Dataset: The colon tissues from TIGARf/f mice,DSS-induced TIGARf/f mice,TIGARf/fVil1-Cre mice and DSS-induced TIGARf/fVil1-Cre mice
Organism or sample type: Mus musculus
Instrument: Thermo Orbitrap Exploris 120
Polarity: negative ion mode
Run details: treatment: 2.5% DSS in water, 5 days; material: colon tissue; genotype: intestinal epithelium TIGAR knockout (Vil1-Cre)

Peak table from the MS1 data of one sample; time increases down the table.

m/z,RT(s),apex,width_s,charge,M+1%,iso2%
247.9220,272,1.8e5,1,-,-,-
210.8423,272,1.8e5,2,-,-,-
181.0003,272,1.8e5,2,-,-,-
150.8867,272,1.7e5,2,-,-,-
179.8607,272,1.6e5,4,-,-,-
208.8454,272,1.6e5,2,-,-,-
200.8061,272,3.8e5,3,-,-,-
198.8089,272,3.2e5,3,-,-,-
198.9076,272,2.5e5,2,-,-,-
264.7810,272,2.4e5,2,-,-,-
159.9055,273,8.7e5,3,-,-,-
194.9059,273,5.7e5,3,-,-,-
180.8597,273,3.8e5,7,-,-,-
176.8589,273,2.4e5,4,-,-,-
158.8467,273,1.9e5,7,-,-,-
176.8433,273,1.7e5,4,-,-,-
202.8031,273,1.6e5,3,-,-,-
146.8668,273,1.4e6,4,-,-,-
144.8697,273,1.3e6,3,-,-,-
122.9758,273,4.4e5,3,-,-,-
281.0142,273,2.3e5,3,-,-,-
130.8893,273,9.9e5,5,1,14,-
128.8922,273,8.8e5,5,1,15,-
312.9083,273,4.5e5,3,1,24,42
213.0171,273,4.4e5,6,1,11,35
112.9225,273,3.7e5,2,-,-,-
174.8608,273,2.7e5,4,-,-,-
208.9346,273,1.9e5,3,-,-,-
276.9778,273,1.9e5,5,-,-,-
276.9316,274,9.8e5,5,-,-,-
330.9190,274,2.9e5,3,1,28,46
258.9211,274,3.0e5,5,-,-,-
277.9312,274,1.9e5,3,1,16,-
241.0014,274,1.6e5,5,-,-,-
297.0980,274,2.8e5,2,1,14,-
275.9352,274,2.5e5,5,-,-,-
197.9580,274,3.8e5,4,-,-,-
216.9649,274,2.7e5,4,-,-,-
199.9540,274,1.9e5,4,-,-,-
112.9856,275,4.7e5,1,-,-,-
180.0337,275,3.5e5,2,-,-,-
137.9867,275,8.4e5,3,-,-,-
135.0316,276,3.9e5,3,-,-,-
136.8631,276,7.9e5,3,-,-,-
128.0354,276,4.1e5,3,-,-,-
99.9258,276,2.0e5,4,-,-,-
117.0193,276,1.7e5,4,-,-,-
112.9856,277,1.3e6,3,-,-,-
129.0194,277,5.7e5,7,-,-,-
132.8864,277,3.8e5,5,-,-,-
191.0196,277,2.6e5,6,-,-,-
126.0309,277,2.0e5,9,-,-,-
194.0493,277,1.1e6,1,-,-,-
139.8970,277,9.3e5,4,-,-,-
148.8638,277,5.5e5,2,-,-,-
177.8600,277,3.1e5,2,-,-,-
227.0441,277,3.0e5,6,-,-,-
75.0088,277,2.4e5,12,-,-,-
524.2992,277,2.3e5,2,-,-,-
191.0673,277,2.0e5,7,-,-,-
143.8922,277,1.8e5,4,-,-,-
159.9054,277,1.2e6,1,-,-,-
194.9059,277,6.6e5,1,-,-,-
161.8422,277,6.5e5,1,-,-,-
141.8949,277,5.6e5,5,-,-,-
159.8452,277,5.6e5,1,-,-,-
192.9586,277,5.4e5,12,-,-,-
116.9178,277,4.3e5,4,-,-,-
283.0684,277,4.0e5,1,-,-,-
96.9221,277,3.8e5,2,-,-,-
262.7839,277,3.7e5,1,-,-,-
202.8032,277,3.0e5,1,-,-,-
264.7810,277,2.8e5,1,-,-,-
260.7869,277,2.5e5,1,-,-,-
210.8424,277,2.2e5,1,-,-,-
194.9556,277,1.9e5,5,-,-,-
86.0247,277,1.7e5,7,-,-,-
208.8452,277,1.7e5,2,-,-,-
176.8260,278,9.7e5,3,-,-,-
186.9247,278,9.7e5,1,-,-,-
89.0244,278,9.2e5,23,-,-,-
268.8009,278,4.9e5,1,-,-,-
171.8887,278,4.7e5,1,-,-,-
173.8857,278,3.5e5,1,-,-,-
206.9745,278,2.8e5,1,-,-,-
270.7980,278,2.6e5,1,-,-,-
232.9650,278,2.4e5,1,-,-,-
266.8040,278,2.1e5,1,-,-,-
284.7746,278,1.6e5,1,-,-,-
153.8686,278,1.4e6,3,-,-,-
202.0788,278,1.3e6,2,-,-,-
169.8341,278,1.2e6,3,-,-,-
155.8657,278,1.1e6,3,-,-,-
201.8020,278,8.1e5,2,-,-,-
193.8542,278,7.8e5,1,-,-,-
143.8685,278,6.6e5,2,-,-,-
119.9470,278,6.5e5,2,-,-,-
145.8655,278,4.6e5,1,-,-,-
198.9077,278,3.6e5,1,-,-,-
171.8310,278,3.5e5,4,-,-,-
118.9926,278,3.5e5,14,-,-,-
193.8156,278,3.1e5,2,-,-,-
121.9441,278,2.4e5,5,-,-,-
203.0872,278,2.2e5,2,-,-,-
175.8284,278,2.0e5,3,-,-,-
147.8611,278,1.9e5,2,-,-,-
218.8765,278,1.3e6,2,-,-,-
225.9266,278,1.3e6,2,-,-,-
220.8730,278,3.6e5,2,-,-,-
154.8688,278,1.8e5,3,-,-,-
495.2727,278,1.6e5,2,1,28,-
223.8394,278,2.3e5,3,-,-,-
258.8190,278,1.9e5,3,-,-,-
177.9028,278,1.6e5,3,-,-,-
253.8267,278,1.6e5,2,-,-,-
261.8924,279,1.1e6,3,1,7,73
221.8424,279,1.1e6,3,-,-,-
190.8593,279,1.1e6,2,-,-,-
144.8664,279,9.4e5,2,-,-,-
259.8161,279,8.5e5,3,1,9,13
192.8563,279,7.0e5,2,-,-,-
146.8635,279,6.6e5,2,-,-,-
247.8923,279,2.4e5,2,-,-,-
186.8641,279,1.9e5,3,-,-,-
256.8220,279,1.7e5,3,-,-,-
119.9470,279,5.8e5,2,-,-,-
171.8851,279,5.1e5,2,-,-,-
217.8782,279,3.9e5,2,-,-,-
173.8820,279,1.7e5,2,-,-,-
197.8522,279,9.8e5,2,1,8,54
195.8553,279,7.6e5,2,-,-,-
244.8971,279,2.8e5,2,-,-,-
201.8478,279,2.4e5,2,-,-,-
130.9922,279,1.7e5,5,-,-,-
118.0411,280,1.8e5,9,-,-,-
164.8359,280,1.7e5,3,-,-,-
116.9725,280,1.9e5,3,-,-,-
83.0251,280,2.0e5,11,-,-,-
184.0102,280,1.6e5,23,-,-,-
123.9021,281,1.6e5,32,-,-,-
546.2818,281,1.6e5,2,1,29,-
245.0125,282,1.9e5,2,-,-,-
522.2837,282,2.6e5,3,1,32,-
243.1601,282,1.6e5,2,-,-,-
152.0023,282,6.6e5,3,1,4,5
227.0441,282,2.8e5,5,-,-,-
112.9856,283,1.3e6,9,-,-,-
122.9758,283,2.4e5,6,-,-,-
86.0247,283,2.3e5,5,-,-,-
144.0666,283,2.2e5,2,-,-,-
189.0669,283,1.0e6,2,1,12,21
409.3108,283,9.7e5,22,1,31,5
87.0087,283,7.0e5,4,1,3,-
129.0194,283,5.5e5,3,1,5,-
213.0172,283,4.9e5,3,1,7,35
188.0829,283,4.7e5,2,1,11,-
222.1347,283,4.2e5,3,1,9,-
219.9776,283,2.6e5,22,-,-,-
211.9292,283,2.6e5,3,-,-,-
177.0405,283,2.5e5,3,-,-,-
191.0197,283,2.2e5,3,-,-,-
99.0088,283,2.0e5,9,-,-,-
117.0192,283,1.9e5,4,-,-,-
160.0074,283,9.5e5,2,-,-,-
299.0061,283,5.4e5,23,1,11,-
70.0298,283,3.4e5,3,-,-,-
116.9725,283,2.5e5,3,-,-,-
119.0170,283,2.0e5,8,-,-,-
244.9850,284,6.3e5,2,1,4,4
374.9917,284,2.3e5,23,-,-,-
116.9725,284,2.2e5,5,-,-,-
119.9470,285,4.3e5,4,-,-,-
116.9285,285,3.0e5,1,-,-,-
243.8993,286,1.6e5,3,-,-,-
169.8341,286,4.0e5,7,-,-,-
153.8686,286,3.3e5,6,-,-,-
167.8371,286,2.7e5,7,-,-,-
160.8420,286,2.6e5,7,-,-,-
144.8664,286,2.2e5,6,-,-,-
134.8947,286,7.4e5,8,-,-,-
165.8374,286,4.6e5,6,-,-,-
190.8593,286,2.5e5,6,-,-,-
136.8917,286,2.5e5,7,-,-,-
155.8657,286,2.0e5,6,-,-,-
163.8403,286,4.4e5,6,-,-,-
192.8563,286,1.6e5,6,-,-,-
116.9286,287,3.4e5,2,-,-,-
199.8499,287,4.5e5,12,1,12,45
197.8522,287,7.9e5,12,-,-,-
195.8552,287,6.1e5,12,-,-,-
119.9470,288,5.4e5,15,-,-,-
139.8970,289,1.6e5,12,-,-,-
176.8260,289,6.1e5,12,-,-,-
173.8314,289,4.3e5,12,-,-,-
171.8346,289,4.0e5,12,-,-,-
116.9725,290,2.1e5,5,-,-,-
296.0735,291,1.5e5,2,-,-,-
269.0546,291,1.8e5,3,-,-,-
233.0779,291,1.6e5,3,-,-,-
116.9286,291,3.6e5,5,-,-,-
116.9285,292,3.6e5,1,-,-,-
112.9225,293,3.6e5,3,-,-,-
112.9858,293,8.2e5,1,-,-,-
119.0170,294,2.2e5,10,-,-,-
87.0451,294,1.6e5,1,-,-,-
151.0612,294,1.8e5,3,-,-,-
195.8110,295,1.4e6,2,-,-,-
163.8403,295,1.4e6,1,-,-,-
165.8374,295,1.3e6,1,-,-,-
112.9858,295,8.2e5,1,-,-,-
160.8420,295,6.6e5,1,-,-,-
257.8192,295,6.5e5,2,-,-,-
255.8223,295,5.9e5,2,-,-,-
153.8686,295,5.4e5,1,-,-,-
162.8391,295,5.1e5,1,-,-,-
243.8994,295,4.6e5,1,-,-,-
155.8657,295,3.6e5,1,-,-,-
167.8357,295,3.5e5,1,-,-,-
118.9926,295,2.4e5,3,-,-,-
188.0200,295,4.2e5,4,-,-,-
112.9225,295,3.7e5,5,-,-,-
142.0203,295,3.0e5,24,-,-,-
116.9725,295,2.5e5,6,-,-,-
203.0231,295,2.0e5,24,-,-,-
112.9856,295,9.6e5,3,-,-,-
87.0088,295,3.6e5,11,-,-,-
143.9915,295,3.0e5,19,-,-,-
381.0086,295,2.4e5,20,-,-,-
220.9959,295,1.9e5,24,-,-,-
189.0670,296,4.2e5,8,1,11,-
188.0829,296,2.5e5,9,-,-,-
305.0231,296,2.2e5,19,-,-,-
242.0783,296,1.1e6,2,1,10,-
158.9391,296,5.7e5,17,-,-,-
223.0200,296,2.2e5,20,-,-,-
109.0408,296,1.9e5,3,-,-,-
463.0119,297,1.6e5,17,-,-,-
218.9583,297,1.5e5,23,-,-,-
83.0251,297,1.8e5,3,-,-,-
104.0434,297,3.8e5,1,-,-,-
160.9987,298,2.4e5,2,-,-,-
229.0693,299,1.4e6,2,1,8,-
188.0176,299,7.1e5,2,1,4,-
261.0293,299,5.7e5,2,1,12,-
215.0733,299,3.2e5,2,1,10,-
174.9925,299,2.6e5,25,-,-,-
343.0317,299,2.0e5,2,1,11,-
185.9626,299,1.7e5,3,-,-,-
116.9286,300,3.3e5,2,-,-,-
112.9856,300,8.4e5,3,-,-,-
243.0623,300,5.1e5,2,1,10,-
215.0537,300,1.7e5,1,-,-,-
171.9470,301,1.1e6,2,-,-,-
115.0207,301,1.1e6,1,-,-,-
91.0286,301,8.3e5,1,-,-,-
171.0150,301,3.0e5,6,-,-,-
359.0267,301,2.1e5,4,-,-,-
277.0242,302,1.4e6,3,1,13,-
71.0139,302,1.2e6,3,-,-,-
217.0119,302,1.1e6,3,-,-,-
389.0373,302,5.6e5,3,-,-,-
120.0316,302,4.0e5,9,-,-,-
261.0465,302,2.8e5,3,-,-,-
395.0545,302,2.7e5,3,-,-,-
396.2176,302,2.6e5,58,-,-,-
291.0573,302,2.5e5,3,-,-,-
257.9837,302,2.2e5,5,-,-,-
236.0789,302,2.0e5,3,-,-,-
307.0348,302,9.8e5,2,-,-,-
313.0517,302,5.3e5,3,-,-,-
114.0244,302,3.8e5,3,-,-,-
148.9802,302,1.7e5,5,-,-,-
419.0477,303,2.4e5,3,-,-,-
118.9926,303,2.3e5,39,-,-,-
205.9631,303,1.9e5,5,-,-,-
501.0508,303,1.9e5,3,-,-,-
203.0872,303,4.4e5,4,-,-,-
241.9737,303,1.8e5,5,-,-,-
450.1420,303,1.6e5,3,-,-,-
146.9831,303,3.8e5,6,-,-,-
99.9258,303,3.2e5,5,-,-,-
155.9520,303,2.9e5,5,-,-,-
225.9575,303,2.2e5,5,-,-,-
173.9626,303,1.3e6,5,-,-,-
93.0207,303,2.7e5,51,-,-,-
174.9626,303,1.6e5,4,-,-,-
201.0576,304,8.3e5,2,-,-,-
73.0295,304,8.3e5,2,-,-,-
199.9783,304,2.9e5,5,-,-,-
200.0613,304,1.8e5,1,-,-,-
249.9882,304,1.6e5,5,-,-,-
215.0537,304,2.6e5,2,-,-,-
204.9653,304,1.9e5,6,-,-,-
360.1103,304,1.6e5,3,-,-,-
75.0088,304,2.0e5,17,-,-,-
329.0165,305,2.3e5,4,-,-,-
342.0191,305,1.7e5,6,-,-,-
112.9856,305,1.4e6,2,-,-,-
124.0404,305,4.6e5,4,-,-,-
119.0350,305,4.6e5,4,-,-,-
152.0717,305,3.4e5,6,-,-,-
101.0244,305,2.6e5,9,-,-,-
426.0824,305,1.7e5,6,-,-,-
98.0247,305,9.4e5,1,-,-,-
110.0612,305,4.7e5,3,-,-,-
140.0718,305,2.5e5,5,-,-,-
344.0170,305,2.1e5,4,-,-,-
310.1144,305,1.6e5,5,-,-,-
184.0616,305,7.0e5,5,-,-,-
380.1191,305,2.0e5,4,-,-,-
312.1302,306,5.2e5,2,1,16,-
348.1040,306,3.9e5,6,-,-,-
164.0717,306,1.4e6,5,1,10,-
112.9857,306,1.4e6,4,-,-,-
258.0751,306,8.0e5,2,1,7,28
301.0704,306,6.2e5,5,-,-,-
285.0941,306,2.9e5,2,-,-,-
147.0452,306,2.2e5,3,-,-,-
246.0748,306,2.1e5,5,-,-,-
170.8333,306,2.0e5,3,-,-,-
142.9987,306,1.7e5,6,-,-,-
222.0984,306,1.2e6,2,1,10,-
83.0251,307,2.8e5,14,-,-,-
321.1304,307,2.7e5,2,-,-,-
112.9225,307,2.9e5,8,-,-,-
210.0384,307,2.5e5,3,-,-,-
347.1091,307,2.3e5,8,-,-,-
180.0278,307,3.3e5,5,-,-,-
125.0245,307,2.6e5,7,-,-,-
254.0340,307,6.2e5,2,1,9,-
257.0435,307,1.7e5,8,-,-,-
221.0667,308,4.8e5,7,-,-,-
183.0022,308,4.7e5,5,-,-,-
381.0085,308,2.3e5,25,1,18,-
374.9916,309,1.7e5,25,-,-,-
87.0088,310,4.2e5,1,-,-,-
212.0905,310,5.3e5,4,1,9,-
288.0767,310,1.7e5,4,-,-,-
87.0088,310,4.7e5,4,-,-,-
112.9225,310,2.4e5,20,-,-,-
120.0316,311,3.6e5,9,-,-,-
111.0200,311,2.8e5,2,-,-,-
357.0610,312,5.3e5,2,1,20,-
116.9725,312,2.2e5,10,-,-,-
254.0340,312,3.5e5,3,1,12,-
305.0231,312,3.3e5,30,-,-,-
119.0170,312,2.8e5,12,-,-,-
127.0013,314,1.9e5,14,-,-,-
162.9399,314,2.5e5,11,-,-,-
189.0405,314,1.2e6,3,1,8,-
129.0194,314,3.3e5,3,1,7,-
75.0088,315,2.0e5,1,-,-,-
116.9725,315,2.0e5,1,-,-,-
112.9856,316,1.2e6,10,-,-,-
111.0200,316,3.5e5,2,-,-,-
193.0717,316,1.9e5,3,-,-,-
158.9391,316,5.3e5,30,-,-,-
88.0404,316,3.3e5,1,-,-,-
282.0844,316,5.5e5,2,1,12,-
83.0251,317,2.9e5,7,-,-,-
215.0279,317,2.2e5,2,-,-,-
256.0593,317,2.2e5,12,-,-,-
202.0261,317,1.9e5,26,-,-,-
130.0510,317,1.1e6,2,1,7,-
111.0200,317,6.2e5,2,1,5,-
88.0404,317,5.8e5,1,-,-,-
213.0172,317,3.2e5,8,-,-,-
103.0401,317,3.1e5,8,-,-,-
155.0099,317,2.0e5,2,-,-,-
179.0561,317,1.6e5,9,-,-,-
310.1144,318,2.1e5,3,-,-,-
219.9775,318,1.7e5,26,-,-,-
409.3108,318,1.3e6,20,1,31,5
119.0170,318,5.0e5,9,-,-,-
117.0193,318,5.0e5,3,-,-,-
287.9942,318,4.8e5,8,1,14,8
75.0088,318,4.5e5,5,-,-,-
99.0088,318,3.6e5,3,-,-,-
267.0725,318,3.2e5,3,1,9,-
71.0139,318,3.1e5,2,-,-,-
159.0299,318,2.8e5,3,-,-,-
218.9583,318,1.7e5,27,-,-,-
152.0023,318,1.6e5,2,-,-,-
177.0405,318,4.9e5,3,1,7,6
129.0194,318,3.3e5,2,-,-,-
167.8776,318,2.4e5,33,-,-,-
169.8777,318,2.1e5,33,-,-,-
221.0307,318,1.6e5,5,-,-,-
215.0650,319,3.5e5,2,-,-,-
120.0316,319,3.4e5,3,-,-,-
212.0904,319,3.1e5,4,1,8,-
169.0619,319,1.8e5,2,-,-,-
112.9858,320,1.1e6,3,-,-,-
87.0088,320,7.5e5,5,-,-,-
116.0354,320,3.3e5,2,-,-,-
98.0248,320,8.1e5,4,-,-,-
232.9754,321,1.6e5,29,-,-,-
83.0251,321,2.6e5,6,-,-,-
222.0983,321,8.1e5,2,1,10,-
258.0750,321,3.3e5,2,-,-,-
